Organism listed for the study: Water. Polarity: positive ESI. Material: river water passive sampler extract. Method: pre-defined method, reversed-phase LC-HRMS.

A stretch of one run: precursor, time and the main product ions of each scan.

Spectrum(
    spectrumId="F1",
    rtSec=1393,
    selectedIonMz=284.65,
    msms={57.0684: 1000, 201.0464: 904, 89.0586: 881, 201.0425: 765, 69.0672: 730, 55.0515: 608, 266.9969: 570, 95.0843: 563, 83.0829: 556, 250.9657: 527, 81.0659: 519, 89.0626: 517, 109.0999: 500, 69.0707: 499, 279.0956: 498, 57.0653: 492, 279.0885: 480, 282.2824: 450}
)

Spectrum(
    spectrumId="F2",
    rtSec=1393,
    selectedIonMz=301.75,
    msms={161.0947: 1000, 135.0442: 517, 135.0409: 437, 177.0511: 90, 177.0567: 73, 57.0684: 68, 69.0707: 65, 55.0536: 59, 93.0678: 56, 55.0515: 55, 146.0715: 55, 91.0515: 52, 71.0813: 51, 146.0681: 50, 147.0402: 48, 67.0510: 48, 164.9194: 47, 203.0999: 45}
)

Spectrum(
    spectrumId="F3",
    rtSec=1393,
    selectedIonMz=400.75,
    msms={327.0765: 1000, 369.1261: 637, 327.0841: 564, 89.0586: 535, 283.2620: 398, 327.0892: 390, 133.0840: 381, 164.9212: 333, 133.0872: 314, 311.2947: 284, 164.9176: 245, 186.9052: 245, 311.2849: 238, 133.0807: 232, 311.3022: 215, 328.0851: 206, 328.0775: 174, 109.0985: 172}
)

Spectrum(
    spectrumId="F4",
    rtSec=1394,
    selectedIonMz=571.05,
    msms={133.0823: 1000, 415.2583: 755, 531.2364: 590, 89.0573: 553, 531.3820: 445, 177.1071: 428, 547.2254: 374, 164.9194: 373, 180.8935: 333, 513.3480: 315, 327.1933: 312, 547.3535: 310, 184.8859: 293, 515.2517: 290, 531.2623: 289, 221.1348: 284}
)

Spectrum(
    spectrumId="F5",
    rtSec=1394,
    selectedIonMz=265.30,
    msms={256.2618: 1000, 57.0685: 198, 256.2528: 165, 88.0730: 146, 257.2650: 140, 102.0901: 98, 257.2763: 68, 71.0813: 66, 95.0816: 48, 71.0837: 45, 55.0526: 44, 116.1049: 44, 71.0873: 43}
)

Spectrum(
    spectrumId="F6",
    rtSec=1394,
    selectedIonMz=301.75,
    msms={161.0947: 1000, 135.0410: 548, 177.0530: 93, 57.0685: 84, 135.0507: 78, 164.9194: 68, 91.0515: 64, 91.0542: 62, 95.0843: 55, 146.0732: 53, 121.1023: 52, 81.0646: 47, 157.1002: 47, 109.0648: 46, 121.0977: 45, 147.0385: 43, 109.0999: 42, 69.0660: 40}
)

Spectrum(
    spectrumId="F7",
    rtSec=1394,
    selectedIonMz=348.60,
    msms={210.1074: 1000, 327.0765: 882, 327.0714: 839, 326.9572: 366, 326.9648: 344, 326.9699: 308, 328.0801: 263, 203.0479: 257, 203.0519: 245, 57.0674: 242, 98.9823: 238, 109.0985: 221, 153.0672: 212, 192.0976: 209, 164.9122: 206, 326.9775: 200, 69.0684: 199, 97.0989: 196}
)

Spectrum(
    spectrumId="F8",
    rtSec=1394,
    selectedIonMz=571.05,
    msms={133.0840: 1000, 415.2555: 690, 89.0586: 614, 177.1072: 439, 327.2009: 312, 371.2275: 311, 531.2494: 234, 164.9194: 229, 531.3917: 179, 547.3601: 170, 559.2807: 168, 180.8954: 162, 515.2773: 162, 547.2222: 158, 416.2602: 152, 547.2386: 147, 200.8614: 134, 521.3528: 131}
)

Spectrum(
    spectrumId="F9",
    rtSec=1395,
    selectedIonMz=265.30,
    msms={256.2641: 1000, 57.0685: 173, 257.2673: 172, 88.0757: 132, 88.0730: 112, 102.0901: 82, 102.0873: 74, 74.0589: 59, 71.0837: 49, 55.0515: 47, 57.0727: 47, 257.2560: 44, 256.2865: 42, 71.0861: 41, 257.2786: 40}
)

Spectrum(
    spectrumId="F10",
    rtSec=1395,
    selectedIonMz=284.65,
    msms={57.0685: 1000, 201.0445: 808, 69.0684: 736, 83.0854: 729, 266.9946: 680, 55.0526: 561, 279.0956: 543, 279.0909: 524, 267.0038: 519, 266.9992: 507, 89.0586: 469, 71.0837: 465, 95.0857: 463, 282.2753: 439, 81.0722: 436, 250.9635: 423, 83.0816: 409, 250.9724: 402}
)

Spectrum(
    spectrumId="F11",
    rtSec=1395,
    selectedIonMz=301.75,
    msms={161.0930: 1000, 135.0426: 617, 177.0530: 134, 91.0555: 105, 177.0567: 97, 57.0695: 76, 69.0672: 65, 91.0528: 64, 57.0674: 62, 212.2351: 55, 133.1002: 53, 203.1039: 53, 164.9194: 52, 95.0829: 47, 133.0969: 46, 164.9104: 45, 146.0698: 44, 69.0695: 44}
)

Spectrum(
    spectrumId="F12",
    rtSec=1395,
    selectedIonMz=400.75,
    msms={327.0765: 1000, 283.2668: 410, 283.2597: 381, 369.1208: 366, 164.9158: 323, 369.1262: 323, 311.2948: 321, 164.9194: 303, 311.2849: 233, 328.0750: 225, 133.0840: 224, 89.0586: 221, 184.8897: 191, 388.3855: 187, 327.0613: 174, 399.1743: 174, 186.9071: 165, 184.8859: 160}
)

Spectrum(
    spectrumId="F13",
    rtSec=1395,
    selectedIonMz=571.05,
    msms={133.0840: 1000, 415.2555: 433, 415.2498: 336, 177.1128: 333, 177.1072: 328, 415.2641: 260, 89.0586: 209, 89.0559: 171, 371.2194: 142, 371.2275: 141, 327.2035: 126, 221.1348: 107, 416.2602: 81, 531.2526: 80, 416.2487: 78, 134.0867: 76, 531.2365: 74, 531.3820: 73}
)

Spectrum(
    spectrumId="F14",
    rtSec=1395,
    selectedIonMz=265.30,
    msms={256.2639: 1000, 57.0684: 186, 257.2649: 156, 257.2694: 147, 88.0743: 109, 88.0717: 86, 102.0915: 83, 102.0886: 79, 55.0525: 69, 71.0825: 59, 74.0577: 46, 81.0684: 44, 69.0683: 41}
)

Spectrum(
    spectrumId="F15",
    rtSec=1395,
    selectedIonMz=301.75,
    msms={161.0964: 1000, 135.0425: 611, 135.0490: 248, 177.0510: 96, 57.0673: 95, 91.0541: 68, 109.0632: 63, 177.0566: 60, 184.8877: 59, 164.9193: 53, 91.0501: 49, 69.0683: 48, 121.0991: 46, 186.9070: 46, 69.0707: 45, 55.0536: 42, 154.1179: 41, 105.0329: 40}
)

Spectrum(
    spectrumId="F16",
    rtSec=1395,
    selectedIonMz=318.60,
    msms={161.0946: 1000, 312.3629: 945, 135.0425: 675, 311.1608: 291, 313.3587: 218, 312.3332: 167, 57.0673: 147, 162.0975: 127, 313.2617: 115, 311.2945: 103, 60.0797: 92, 136.0460: 82, 312.1645: 80, 177.0529: 77, 89.0572: 75, 313.3313: 70, 109.0969: 61, 146.0663: 60}
)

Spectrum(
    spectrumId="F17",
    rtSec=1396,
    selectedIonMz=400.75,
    msms={327.0763: 1000, 369.1259: 419, 283.2618: 382, 89.0585: 324, 133.0839: 320, 311.2921: 309, 133.0806: 249, 311.2995: 248, 164.9175: 225, 164.9139: 173, 164.9247: 165, 328.0773: 158, 388.3990: 155, 328.0824: 151, 184.8877: 150, 399.1768: 149, 311.2822: 144, 388.3935: 144}
)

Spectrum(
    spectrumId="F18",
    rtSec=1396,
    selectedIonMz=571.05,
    msms={133.0839: 1000, 415.2523: 460, 89.0598: 392, 177.1164: 272, 164.9211: 254, 371.2245: 253, 547.2218: 211, 531.2425: 207, 559.3068: 197, 515.2546: 171, 180.8915: 155, 565.3354: 146, 531.3946: 140, 547.3531: 133, 372.2313: 123}
)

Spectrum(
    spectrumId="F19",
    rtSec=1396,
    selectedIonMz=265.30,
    msms={256.2616: 1000, 57.0684: 261, 88.0730: 156, 257.2694: 125, 257.2626: 121, 102.0886: 109, 257.2581: 105, 71.0848: 66, 102.0943: 65, 74.0589: 57, 71.0825: 52, 116.1048: 52, 55.0536: 47, 158.1522: 46, 81.0709: 41}
)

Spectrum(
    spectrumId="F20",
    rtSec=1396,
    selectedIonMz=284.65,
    msms={57.0695: 1000, 201.0403: 980, 69.0683: 904, 201.0443: 884, 282.2798: 833, 279.0930: 794, 69.0660: 768, 89.0585: 692, 69.0707: 687, 279.0883: 683, 282.2751: 656, 282.2869: 652, 55.0525: 632, 83.0816: 586, 266.9967: 561, 71.0860: 536, 266.9921: 536, 135.1143: 527}
)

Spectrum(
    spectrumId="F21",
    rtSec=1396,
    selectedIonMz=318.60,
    msms={161.0946: 1000, 312.3629: 740, 135.0425: 579, 312.3580: 540, 312.3679: 520, 312.3506: 279, 311.1682: 204, 311.1608: 198, 312.3381: 178, 312.3282: 158, 313.3636: 155, 312.3332: 143, 57.0684: 113, 162.0975: 106, 312.3803: 96, 89.0598: 93, 313.3736: 91, 162.1011: 88}
)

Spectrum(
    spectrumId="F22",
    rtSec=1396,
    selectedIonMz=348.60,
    msms={327.0737: 1000, 210.1073: 835, 327.0788: 825, 327.0864: 432, 210.1154: 428, 326.9595: 423, 326.9671: 337, 328.0799: 288, 57.0684: 260, 251.0456: 242, 123.1157: 235, 326.9747: 233, 192.0994: 226, 328.0849: 224, 164.9175: 214, 339.3192: 198, 324.3300: 190, 327.0610: 190}
)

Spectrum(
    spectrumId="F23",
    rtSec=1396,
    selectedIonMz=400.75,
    msms={327.0763: 1000, 369.1259: 482, 283.2618: 398, 283.2666: 322, 388.3990: 320, 283.2571: 313, 89.0585: 309, 388.3907: 279, 133.0839: 276, 328.0799: 268, 311.2945: 264, 164.9175: 260, 311.2896: 240, 89.0612: 226, 327.0915: 222, 369.1097: 163, 184.8839: 163, 164.9211: 159}
)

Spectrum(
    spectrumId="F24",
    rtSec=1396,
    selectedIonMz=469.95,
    msms={443.3370: 1000, 164.9193: 565, 459.1772: 470, 444.3396: 406, 184.8858: 398, 443.2129: 389, 443.1981: 388, 339.3218: 312, 461.3004: 251, 457.3441: 245, 457.2931: 238, 457.3261: 231, 180.8915: 227, 89.0559: 220, 133.0839: 212}
)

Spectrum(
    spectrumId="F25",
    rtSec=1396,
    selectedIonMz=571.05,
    msms={133.0839: 1000, 415.2552: 462, 89.0572: 386, 415.2495: 366, 177.1108: 360, 177.1070: 277, 89.0598: 244, 371.2245: 220, 531.2490: 152, 327.1931: 138, 531.2360: 127, 221.1409: 125, 327.2007: 124, 531.2554: 119, 531.3849: 119, 371.2326: 118, 547.3531: 111, 164.9175: 109}
)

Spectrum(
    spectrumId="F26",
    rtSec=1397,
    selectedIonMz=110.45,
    msms={58.0642: 1000, 67.0532: 919, 55.0535: 911, 62.9275: 744, 91.0514: 601, 77.0371: 595, 79.0536: 564, 65.0374: 555, 80.9723: 404, 93.0433: 389, 51.0211: 306, 81.0683: 304, 59.0709: 296, 53.0381: 198, 64.9253: 185, 69.0671: 184, 66.0317: 157, 69.0426: 146}
)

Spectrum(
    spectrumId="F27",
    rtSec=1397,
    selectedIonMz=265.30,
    msms={256.2659: 1000, 57.0694: 187, 257.2646: 169, 88.0729: 122, 257.2692: 119, 102.0914: 103, 257.2759: 65, 55.0525: 63, 116.1047: 58, 71.0848: 52, 74.0588: 44, 55.0504: 41, 256.2861: 41}
)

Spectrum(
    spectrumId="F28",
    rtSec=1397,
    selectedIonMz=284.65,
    msms={57.0694: 1000, 69.0683: 905, 55.0535: 846, 109.0968: 775, 201.0461: 761, 282.2772: 691, 279.0881: 675, 97.1029: 615, 266.9942: 615, 95.0842: 569, 81.0670: 522, 89.0558: 513, 250.9676: 504, 71.0824: 464, 107.0828: 449, 83.0840: 430, 67.0520: 415, 268.9797: 397}
)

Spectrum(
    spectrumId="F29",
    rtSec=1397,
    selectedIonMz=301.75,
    msms={161.0945: 1000, 135.0440: 553, 135.0407: 448, 177.0546: 86, 177.0508: 81, 146.0679: 79, 164.9192: 73, 91.0500: 67, 81.0683: 60, 147.0434: 57, 186.9068: 47, 57.0694: 46, 133.0967: 46, 69.0683: 45, 107.0842: 43, 164.9156: 42, 105.0673: 41, 105.0313: 41}
)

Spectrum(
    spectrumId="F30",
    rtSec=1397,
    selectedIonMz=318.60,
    msms={161.0927: 1000, 161.0963: 936, 312.3602: 722, 135.0440: 530, 135.0407: 524, 312.3503: 404, 312.3354: 364, 311.1606: 304, 311.1655: 233, 312.3255: 221, 312.3404: 207, 313.3683: 192, 57.0684: 180, 312.3205: 118, 60.0796: 110, 162.0956: 104, 313.3286: 98, 162.1010: 90}
)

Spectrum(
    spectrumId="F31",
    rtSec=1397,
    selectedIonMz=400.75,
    msms={327.0760: 1000, 369.1202: 383, 311.2943: 325, 369.1256: 313, 388.3904: 290, 283.2616: 270, 89.0584: 246, 133.0821: 243, 388.4015: 241, 89.0558: 214, 369.1148: 203, 164.9192: 184, 328.0821: 172, 133.0870: 167, 389.3954: 149, 164.9156: 142, 399.1821: 139, 296.3328: 138}
)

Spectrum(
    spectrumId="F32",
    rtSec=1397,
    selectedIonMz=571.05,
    msms={133.0821: 1000, 133.0854: 897, 531.2485: 526, 177.1144: 491, 531.2582: 488, 415.2491: 454, 531.3876: 440, 547.2443: 423, 415.2606: 410, 89.0571: 408, 371.2269: 398, 531.2291: 363, 164.9156: 359, 177.1087: 348, 415.2405: 316, 515.2606: 312, 531.3779: 306, 561.3799: 290}
)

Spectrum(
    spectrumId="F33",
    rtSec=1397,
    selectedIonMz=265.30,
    msms={256.2614: 1000, 257.2646: 195, 57.0684: 194, 88.0742: 134, 257.2692: 120, 102.0900: 93, 102.0871: 80, 71.0848: 79, 69.0694: 49, 256.2861: 48, 55.0535: 48, 74.0588: 46, 71.0812: 46}
)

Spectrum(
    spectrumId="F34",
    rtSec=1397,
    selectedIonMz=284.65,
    msms={89.0584: 1000, 57.0684: 795, 201.0442: 648, 279.0928: 645, 279.0881: 492, 83.0853: 482, 266.9965: 475, 107.0813: 466, 95.0842: 436, 121.0990: 434, 55.0525: 411, 282.2749: 411, 81.0683: 409, 279.0834: 400, 69.0671: 390, 149.0195: 374, 267.0011: 367, 83.0828: 350}
)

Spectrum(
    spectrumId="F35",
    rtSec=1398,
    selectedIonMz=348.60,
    msms={210.1071: 1000, 327.0785: 838, 327.0735: 782, 210.1112: 757, 326.9643: 312, 192.0934: 293, 328.0847: 272, 203.0515: 269, 328.0796: 259, 326.9567: 255, 210.1173: 252, 95.0842: 238, 164.9192: 238, 57.0673: 231, 192.0973: 195, 184.8856: 194, 81.0683: 189, 331.2120: 189}
)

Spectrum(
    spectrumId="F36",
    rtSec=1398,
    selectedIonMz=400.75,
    msms={327.0760: 1000, 388.3877: 284, 283.2687: 225, 369.1202: 220, 311.2943: 171, 369.1283: 164, 133.0821: 161, 283.2592: 159, 283.2640: 158, 328.0821: 153, 89.0584: 152, 311.2893: 147, 164.9192: 127, 369.1337: 122, 328.0745: 118, 389.3954: 107, 164.9156: 102, 312.2957: 93}
)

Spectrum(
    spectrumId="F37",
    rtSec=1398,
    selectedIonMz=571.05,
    msms={133.0854: 1000, 415.2548: 543, 371.2296: 445, 177.1087: 428, 531.3844: 387, 531.2324: 386, 531.2518: 365, 164.9192: 357, 89.0584: 349, 547.2279: 312, 515.2350: 298, 515.2669: 275, 551.3174: 271, 559.2964: 257, 549.3876: 254, 547.3625: 226}
)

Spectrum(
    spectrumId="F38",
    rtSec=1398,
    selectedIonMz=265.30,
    msms={256.2637: 1000, 57.0684: 220, 257.2647: 173, 88.0756: 146, 102.0900: 94, 55.0535: 66, 71.0836: 64, 74.0588: 63, 71.0872: 49, 88.0690: 42, 95.0828: 41}
)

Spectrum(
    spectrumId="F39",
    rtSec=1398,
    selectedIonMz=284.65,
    msms={89.0572: 1000, 57.0673: 946, 57.0705: 876, 201.0422: 846, 279.0929: 777, 266.9989: 691, 201.0462: 688, 282.2820: 667, 69.0683: 664, 282.2750: 627, 81.0683: 586, 164.9174: 585, 83.0854: 573, 55.0525: 534, 95.0828: 528, 250.9721: 525, 267.0081: 491, 279.0999: 487}
)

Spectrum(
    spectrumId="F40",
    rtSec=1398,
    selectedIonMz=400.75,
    msms={327.0761: 1000, 327.0710: 599, 388.3933: 340, 369.1203: 284, 369.1257: 260, 89.0585: 233, 369.1365: 208, 296.3305: 198, 164.9156: 191, 164.9211: 162, 283.2664: 158, 91.0527: 155, 89.0611: 148, 283.2570: 135, 328.0772: 134, 311.2969: 127, 133.0854: 124, 389.3955: 116}
)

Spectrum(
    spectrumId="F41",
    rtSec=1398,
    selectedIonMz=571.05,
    msms={133.0838: 1000, 415.2550: 604, 371.2270: 514, 177.1107: 484, 327.2081: 177, 89.0572: 176, 327.1980: 153, 531.2584: 122, 372.2312: 108, 416.2568: 98, 221.1324: 96, 547.2281: 87, 164.9174: 85, 178.1172: 76, 531.3976: 65}
)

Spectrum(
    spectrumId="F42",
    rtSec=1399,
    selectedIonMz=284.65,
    msms={279.0929: 1000, 57.0663: 937, 57.0705: 904, 201.0422: 864, 69.0671: 756, 282.2797: 737, 201.0462: 702, 83.0841: 634, 89.0598: 597, 279.0976: 591, 250.9677: 584, 55.0535: 548, 250.9632: 535, 282.2726: 534, 81.0683: 505, 71.0836: 503, 95.0842: 494, 149.1310: 480}
)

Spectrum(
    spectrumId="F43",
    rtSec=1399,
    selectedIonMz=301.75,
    msms={161.0945: 1000, 135.0408: 487, 177.0509: 89, 57.0684: 86, 83.0841: 69, 69.0683: 65, 109.0983: 57, 203.1056: 57, 91.0527: 54, 184.8838: 53, 95.0856: 49, 164.9138: 49, 107.0828: 45, 109.0661: 44, 164.9174: 43, 212.2369: 43, 212.2328: 43, 146.0663: 42}
)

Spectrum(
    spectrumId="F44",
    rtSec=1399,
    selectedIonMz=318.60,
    msms={161.0928: 1000, 312.3628: 868, 135.0424: 606, 312.3504: 492, 312.3430: 377, 135.0457: 369, 312.3330: 345, 313.3685: 269, 311.1582: 234, 311.1656: 229, 312.3231: 226, 313.3610: 198, 162.0992: 154, 313.3560: 139, 57.0684: 118, 313.3734: 117, 60.0785: 99, 313.3262: 91}
)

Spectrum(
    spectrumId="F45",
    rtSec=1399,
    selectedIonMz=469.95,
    msms={164.9156: 1000, 443.3368: 926, 459.1801: 714, 89.0585: 630, 443.1949: 519, 180.8895: 468, 133.0871: 462, 443.1831: 403, 184.8838: 376, 461.2972: 339, 457.3259: 323, 439.1936: 267, 177.1088: 260}
)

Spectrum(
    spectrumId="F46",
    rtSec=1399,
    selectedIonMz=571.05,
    msms={133.0838: 1000, 371.2243: 463, 89.0572: 387, 415.2550: 368, 177.1069: 355, 531.2422: 155, 327.1980: 146, 327.2081: 145, 531.3782: 141, 164.9193: 131, 547.2380: 123, 180.8914: 118, 547.3759: 113}
)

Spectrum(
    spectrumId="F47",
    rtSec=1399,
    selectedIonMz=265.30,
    msms={256.2638: 1000, 57.0684: 222, 257.2648: 195, 88.0743: 188, 102.0900: 102, 88.0769: 98, 257.2783: 88, 257.2557: 72, 71.0836: 66, 116.1032: 55, 158.1539: 44, 71.0481: 43, 158.1504: 42, 74.0588: 40}
)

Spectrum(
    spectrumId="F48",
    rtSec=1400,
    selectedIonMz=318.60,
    msms={161.0946: 1000, 312.3579: 784, 135.0424: 635, 312.3306: 442, 312.3380: 330, 312.3232: 328, 311.1656: 302, 313.3610: 214, 313.3685: 212, 312.3777: 162, 312.3132: 155, 313.3262: 151, 89.0572: 151, 154.1213: 130, 57.0684: 129, 162.0957: 127, 312.1644: 124, 311.1755: 122}
)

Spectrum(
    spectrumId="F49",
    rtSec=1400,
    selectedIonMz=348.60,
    msms={327.0786: 1000, 210.1072: 907, 210.1113: 806, 327.0685: 631, 89.0585: 519, 210.1011: 414, 327.0888: 342, 326.9669: 341, 164.9193: 340, 133.0822: 338, 89.0611: 291, 210.1174: 289, 328.0797: 284, 57.0684: 260, 192.0974: 254, 203.0516: 250, 326.9594: 232, 98.9822: 227}
)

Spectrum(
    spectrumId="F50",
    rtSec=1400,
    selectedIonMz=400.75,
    msms={327.0761: 1000, 369.1203: 267, 388.3934: 251, 388.3878: 196, 328.0797: 196, 89.0572: 183, 388.4017: 172, 283.2641: 160, 89.0598: 150, 328.0848: 147, 311.2919: 146, 311.3018: 121, 164.9156: 111, 91.0527: 104, 133.0871: 101, 164.9193: 96, 296.3353: 92, 283.2688: 89}
)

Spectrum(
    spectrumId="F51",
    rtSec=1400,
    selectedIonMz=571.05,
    msms={133.0838: 1000, 371.2297: 704, 415.2578: 477, 89.0598: 357, 177.1088: 356, 531.2520: 350, 164.9211: 292, 531.3943: 290, 515.2576: 219, 327.2005: 214, 531.3749: 212, 184.8857: 198, 180.8933: 198, 372.2312: 193, 547.2249: 189}
)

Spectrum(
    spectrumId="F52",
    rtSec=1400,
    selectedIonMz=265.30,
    msms={256.2615: 1000, 57.0684: 211, 88.0743: 159, 257.2670: 150, 102.0886: 111, 257.2603: 110, 102.0914: 75, 55.0535: 53, 71.0813: 52, 69.0683: 51, 116.1047: 46, 71.0848: 46}
)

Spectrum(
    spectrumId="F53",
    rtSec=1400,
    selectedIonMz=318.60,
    msms={161.0946: 1000, 312.3554: 686, 312.3604: 660, 312.3256: 453, 135.0441: 437, 312.3455: 412, 312.3355: 385, 312.3405: 362, 311.1607: 306, 313.3660: 191, 311.1681: 187, 312.3157: 141, 312.3752: 138, 162.0975: 125, 313.3262: 112, 313.3535: 101, 312.1619: 99, 60.0796: 97}
)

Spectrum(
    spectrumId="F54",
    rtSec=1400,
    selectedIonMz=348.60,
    msms={327.0761: 1000, 210.1051: 737, 327.0837: 716, 210.1092: 664, 89.0585: 433, 328.0823: 322, 326.9594: 316, 326.9695: 310, 164.9174: 274, 192.0955: 241, 338.3423: 236, 326.9543: 229, 69.0683: 227, 203.0536: 226, 57.0684: 222, 192.0993: 212, 164.9229: 211, 336.2540: 209}
)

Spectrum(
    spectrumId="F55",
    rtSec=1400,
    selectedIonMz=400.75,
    msms={327.0786: 1000, 388.3934: 281, 369.1257: 263, 328.0797: 215, 283.2641: 196, 311.2944: 150, 133.0838: 133, 91.0514: 116, 164.9193: 116, 370.1270: 103, 296.3281: 99, 89.0585: 86, 389.3955: 85, 184.8876: 83, 399.1766: 74, 383.3250: 57, 385.2899: 56, 385.2321: 55}
)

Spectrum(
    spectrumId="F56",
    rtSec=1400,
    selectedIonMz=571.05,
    msms={89.0585: 1000, 133.0838: 954, 371.2297: 904, 371.2243: 620, 177.1107: 508, 371.2379: 416, 415.2607: 344, 415.2521: 284, 327.2082: 180, 327.2031: 148, 327.1980: 146, 372.2285: 136, 221.1346: 135, 164.9211: 121, 415.2378: 120, 221.1408: 105, 416.2597: 104, 531.2422: 94}
)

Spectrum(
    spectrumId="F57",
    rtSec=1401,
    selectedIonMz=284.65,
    msms={57.0674: 1000, 69.0695: 743, 266.9944: 724, 89.0599: 693, 279.0954: 618, 55.0515: 607, 201.0443: 607, 282.2799: 594, 267.0036: 585, 67.0521: 550, 89.0572: 545, 55.0536: 528, 266.9899: 522, 201.0384: 521, 250.9656: 503, 201.0503: 477, 57.0705: 466, 279.0860: 418}
)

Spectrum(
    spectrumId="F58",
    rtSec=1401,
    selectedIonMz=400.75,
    msms={327.0763: 1000, 369.1232: 324, 388.3908: 278, 283.2619: 225, 328.0799: 181, 164.9193: 145, 89.0559: 137, 311.2921: 119, 399.1740: 101, 389.4013: 97, 275.1623: 92, 133.0871: 91, 91.0514: 87, 399.1853: 81, 296.3331: 78, 370.1299: 78, 184.8896: 76, 385.2874: 72}
)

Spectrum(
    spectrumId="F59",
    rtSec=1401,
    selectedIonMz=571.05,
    msms={133.0839: 1000, 371.2272: 667, 371.2327: 585, 89.0585: 449, 177.1108: 427, 415.2581: 300, 415.2466: 227, 327.1982: 198, 415.2638: 167, 327.2032: 164, 372.2287: 161, 415.2695: 153, 372.2341: 119, 221.1367: 116, 531.2523: 104, 177.1220: 99, 531.2458: 92, 221.1326: 82}
)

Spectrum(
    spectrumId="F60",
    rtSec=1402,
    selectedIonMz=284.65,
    msms={57.0684: 1000, 201.0483: 917, 250.9656: 843, 201.0443: 827, 69.0695: 798, 89.0599: 758, 89.0572: 745, 57.0663: 744, 266.9967: 729, 267.0013: 701, 279.0954: 696, 121.1007: 665, 83.0828: 664, 282.2822: 664, 282.2751: 654, 267.0059: 641, 55.0536: 628, 109.0999: 598}
)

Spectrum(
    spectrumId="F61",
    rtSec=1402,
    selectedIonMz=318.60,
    msms={161.0929: 1000, 312.3605: 682, 312.3556: 631, 312.3283: 554, 312.3481: 519, 135.0425: 497, 312.3407: 449, 312.3332: 429, 312.3680: 390, 311.1658: 220, 313.3264: 197, 311.1609: 183, 313.3637: 174, 313.3711: 136, 313.3562: 125, 313.3388: 120, 57.0674: 118, 162.0958: 104}
)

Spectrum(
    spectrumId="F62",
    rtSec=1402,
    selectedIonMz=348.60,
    msms={327.0788: 1000, 210.1073: 843, 327.0712: 712, 327.0890: 409, 326.9671: 407, 326.9570: 265, 164.9175: 248, 328.0774: 231, 326.9773: 212, 192.0975: 206, 328.0901: 188, 203.0517: 187, 95.0856: 181, 184.8877: 176, 327.9680: 164, 89.0585: 161, 184.8839: 156, 57.0663: 150}
)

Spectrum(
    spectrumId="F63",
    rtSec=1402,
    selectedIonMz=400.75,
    msms={327.0763: 1000, 388.3908: 378, 369.1259: 320, 283.2619: 287, 369.1313: 283, 369.1205: 262, 328.0799: 233, 388.3991: 225, 328.0748: 206, 311.2896: 190, 311.2971: 179, 283.2571: 168, 328.0850: 164, 296.3258: 158, 164.9175: 147, 311.3020: 145, 275.1600: 142, 89.0572: 137}
)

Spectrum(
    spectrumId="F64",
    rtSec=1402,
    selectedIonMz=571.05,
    msms={133.0823: 1000, 89.0585: 586, 371.2354: 522, 177.1071: 476, 547.2252: 390, 531.2458: 376, 515.2578: 368, 531.3882: 354, 164.9157: 350, 531.2587: 322, 519.1752: 295, 513.3381: 292, 415.2523: 261}
)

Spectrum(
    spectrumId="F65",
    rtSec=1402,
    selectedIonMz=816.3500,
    msms={133.0855: 1000, 672.5261: 841, 89.0599: 726, 459.2736: 505, 677.4899: 505, 693.4407: 456, 693.4592: 452, 649.4357: 379, 177.1089: 353, 673.5421: 310, 649.4106: 288, 673.5130: 257, 716.5496: 236, 678.4915: 217, 694.4540: 196, 503.2925: 177, 283.2666: 174, 679.4242: 169}
)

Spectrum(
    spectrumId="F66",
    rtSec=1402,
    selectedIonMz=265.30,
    msms={256.2658: 1000, 57.0683: 225, 257.2668: 164, 88.0742: 163, 102.0899: 96, 102.0871: 86, 116.1047: 75, 71.0824: 75, 71.0848: 73, 55.0545: 54, 88.0781: 52}
)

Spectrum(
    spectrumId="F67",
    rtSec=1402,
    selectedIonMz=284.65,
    msms={57.0673: 1000, 69.0683: 796, 279.0904: 675, 282.2795: 644, 266.9964: 625, 201.0461: 596, 89.0584: 574, 149.0212: 568, 83.0840: 534, 71.0848: 504, 267.0079: 458, 55.0545: 437, 250.9631: 418, 81.0683: 415, 97.1001: 407, 107.0871: 386, 123.1125: 383, 67.0555: 358}
)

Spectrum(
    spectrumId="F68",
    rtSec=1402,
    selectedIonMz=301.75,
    msms={161.0945: 1000, 135.0407: 632, 177.0489: 100, 57.0694: 81, 55.0525: 79, 177.0545: 73, 57.0673: 68, 91.0527: 65, 107.0827: 65, 58.0631: 64, 255.1031: 62, 212.2347: 61, 95.0869: 60, 109.0968: 57, 67.0543: 57, 69.0659: 53, 281.0521: 52, 164.9192: 51}
)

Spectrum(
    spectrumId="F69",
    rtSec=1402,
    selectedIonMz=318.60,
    msms={161.0945: 1000, 312.3601: 867, 312.3329: 713, 135.0423: 705, 311.1654: 255, 313.3608: 188, 313.3310: 176, 57.0683: 139, 89.0571: 139, 162.0956: 112, 98.9807: 107, 109.0968: 97, 215.0252: 85, 177.0527: 83, 311.2917: 76, 136.0442: 75, 312.1667: 75, 95.0841: 70}
)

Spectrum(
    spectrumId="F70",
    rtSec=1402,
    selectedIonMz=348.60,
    msms={89.0571: 1000, 210.1050: 960, 210.1111: 924, 327.0759: 834, 327.0810: 780, 89.0598: 721, 133.0837: 611, 327.0886: 489, 57.0694: 383, 326.9693: 354, 326.9591: 332, 192.0953: 313, 98.9835: 309, 164.9155: 294, 328.0770: 283, 327.9626: 253, 192.0992: 249, 98.9807: 242}
)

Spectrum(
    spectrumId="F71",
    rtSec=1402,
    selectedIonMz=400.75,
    msms={327.0785: 1000, 388.3904: 323, 369.1282: 313, 283.2615: 265, 89.0571: 259, 311.2917: 217, 328.0795: 190, 164.9228: 138, 133.0837: 120, 389.4008: 120, 184.8875: 107, 383.3385: 102, 275.1573: 97, 399.1736: 93, 370.1187: 87, 296.3327: 78, 312.2957: 76, 385.2870: 76}
)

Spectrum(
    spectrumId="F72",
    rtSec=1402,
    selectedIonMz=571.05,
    msms={133.0837: 1000, 371.2268: 824, 89.0584: 479, 89.0558: 421, 177.1125: 400, 415.2490: 378, 371.2376: 344, 133.0902: 309, 177.1068: 283, 531.2516: 184, 531.3843: 177, 531.2646: 174, 164.9210: 171, 531.3778: 156, 372.2364: 154, 531.2419: 149, 547.3558: 147, 547.2212: 144}
)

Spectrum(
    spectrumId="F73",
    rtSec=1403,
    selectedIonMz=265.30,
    msms={256.2614: 1000, 257.2646: 165, 57.0683: 158, 257.2714: 117, 88.0729: 98, 57.0715: 88, 102.0871: 87, 88.0768: 69, 81.0670: 56, 71.0836: 50, 102.0942: 48, 55.0525: 40}
)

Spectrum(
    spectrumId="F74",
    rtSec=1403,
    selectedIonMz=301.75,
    msms={161.0945: 1000, 135.0423: 460, 135.0391: 431, 57.0673: 78, 55.0535: 74, 133.0999: 73, 177.0527: 72, 164.9173: 61, 212.2368: 60, 67.0532: 60, 91.0513: 58, 133.0967: 56, 177.0489: 54, 58.0631: 50, 184.8856: 48, 69.0683: 48, 146.0730: 47, 81.0683: 46}
)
